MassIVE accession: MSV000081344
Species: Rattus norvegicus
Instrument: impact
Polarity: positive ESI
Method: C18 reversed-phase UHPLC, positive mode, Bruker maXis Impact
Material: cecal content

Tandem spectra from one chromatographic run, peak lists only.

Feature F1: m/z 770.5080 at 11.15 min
99.079:4 117.089:6 133.084:5 175.129:4 233.174:4 461.282:4 692.127:4 721.487:4 721.812:5 770.510:100

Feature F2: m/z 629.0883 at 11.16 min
380.241:3 389.244:6 409.261:4 438.282:4 447.286:5 467.303:4 505.327:7 563.368:6 621.411:6 629.088:100

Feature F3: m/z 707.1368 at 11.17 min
117.089:4 381.231:4 389.245:4 409.262:4 410.250:3 439.275:4 497.311:4 563.369:4 679.451:4 707.138:100

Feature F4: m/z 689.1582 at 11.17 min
117.089:100 175.128:94 389.246:88 409.262:79 417.259:67 446.280:68 447.287:77 563.366:73 621.410:67 679.453:86

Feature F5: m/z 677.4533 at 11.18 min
175.131:3 361.215:4 389.248:3 419.252:4 447.285:4 563.373:3 621.412:6 651.417:3 675.187:6 677.451:100

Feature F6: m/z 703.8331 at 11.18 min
117.089:100 389.246:71 409.262:58 410.253:48 439.276:61 447.284:54 497.315:51 505.333:67 563.371:50 621.409:47

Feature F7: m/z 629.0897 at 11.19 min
380.241:4 389.247:6 409.262:4 438.284:3 447.288:7 467.303:4 505.328:5 563.370:5 621.412:5 629.088:100

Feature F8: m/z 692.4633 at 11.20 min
117.089:4 175.129:3 380.240:3 417.259:4 447.288:5 504.319:3 505.327:4 563.368:3 679.451:3 692.462:100

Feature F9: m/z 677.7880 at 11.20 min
117.089:5 361.214:4 389.249:4 419.254:4 447.288:4 453.288:4 482.310:4 505.329:4 563.367:4 677.787:100

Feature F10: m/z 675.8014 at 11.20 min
117.088:98 175.129:91 389.246:84 447.285:100 505.326:70 535.340:78 563.367:71 621.410:92 651.413:82 673.448:79

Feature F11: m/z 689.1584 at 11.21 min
117.090:96 175.130:82 380.244:63 388.237:69 389.246:81 446.280:69 447.289:100 505.328:99 621.412:72 679.449:66

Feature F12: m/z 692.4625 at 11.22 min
117.088:3 389.245:3 405.240:3 409.262:3 446.277:4 447.286:4 504.322:3 621.410:4 679.453:3 692.462:100

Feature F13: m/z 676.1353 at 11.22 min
117.089:100 389.246:66 395.244:58 424.266:64 447.289:70 477.296:60 505.330:71 563.371:70 621.416:73 651.423:72

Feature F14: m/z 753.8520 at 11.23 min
99.079:51 117.089:100 133.083:41 157.118:48 175.131:64 233.170:43 665.442:36 750.492:41 750.826:86 751.167:61

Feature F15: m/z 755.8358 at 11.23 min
81.030:3 87.043:3 117.089:4 133.084:4 157.122:4 175.130:5 186.121:3 433.277:3 695.444:3 755.835:100

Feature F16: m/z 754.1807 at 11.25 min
99.079:85 115.073:51 117.089:99 157.121:60 175.130:100 233.172:52 505.329:51 679.451:55 750.826:72 751.162:66

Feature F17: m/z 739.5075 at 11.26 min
99.079:42 117.088:63 157.119:48 175.130:45 197.110:30 505.326:35 736.152:49 736.488:100 736.825:61 737.495:46

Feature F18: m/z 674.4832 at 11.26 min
99.079:52 117.089:74 175.130:58 389.243:61 419.254:53 424.267:59 447.288:100 453.288:61 505.328:53 563.368:56

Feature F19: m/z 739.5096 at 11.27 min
99.078:57 115.074:43 117.089:100 175.128:47 233.171:38 461.286:37 607.396:38 736.152:81 736.490:62 737.487:58

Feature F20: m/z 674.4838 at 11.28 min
117.088:95 175.130:90 361.216:84 389.246:84 419.256:90 447.288:100 477.299:93 563.368:86 621.410:84 651.428:97

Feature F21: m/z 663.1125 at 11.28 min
117.089:8 158.962:5 175.129:4 433.271:4 438.285:4 447.287:4 460.291:4 489.318:4 491.315:5 663.111:100

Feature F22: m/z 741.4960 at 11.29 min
99.078:5 117.091:5 157.119:5 175.131:6 402.257:4 432.263:4 438.286:6 505.326:6 679.452:5 741.495:100

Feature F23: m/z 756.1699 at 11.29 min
117.089:5 157.119:8 396.236:5 409.259:6 425.253:5 447.288:6 483.296:6 541.844:5 679.449:7 756.170:100

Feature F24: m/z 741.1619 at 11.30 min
99.079:3 115.074:3 117.089:4 175.131:4 389.249:3 467.310:3 490.312:3 548.344:3 563.362:3 741.160:100

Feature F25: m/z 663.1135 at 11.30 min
117.090:5 158.963:3 431.278:4 433.268:4 447.285:4 460.297:3 467.301:4 496.325:3 505.332:4 663.112:100

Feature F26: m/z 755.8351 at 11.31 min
117.088:6 157.120:4 175.130:4 447.286:5 467.306:3 505.325:4 563.370:6 621.417:4 737.491:5 755.835:100

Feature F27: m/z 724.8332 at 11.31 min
99.079:47 117.089:66 175.132:40 233.171:31 419.255:33 677.448:34 721.478:87 721.811:100 722.145:75 722.490:39

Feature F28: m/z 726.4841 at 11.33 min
157.117:3 175.130:3 395.244:3 419.254:3 446.282:3 467.305:3 475.296:3 497.317:2 677.793:2 726.485:100

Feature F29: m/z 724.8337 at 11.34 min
87.043:49 117.088:100 157.119:51 175.130:71 381.231:50 389.249:57 621.412:63 721.479:69 721.815:62 722.150:50

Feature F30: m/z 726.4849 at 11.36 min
99.078:3 117.089:3 175.130:4 381.234:3 389.247:3 395.248:3 410.253:3 447.288:3 468.296:3 726.486:100
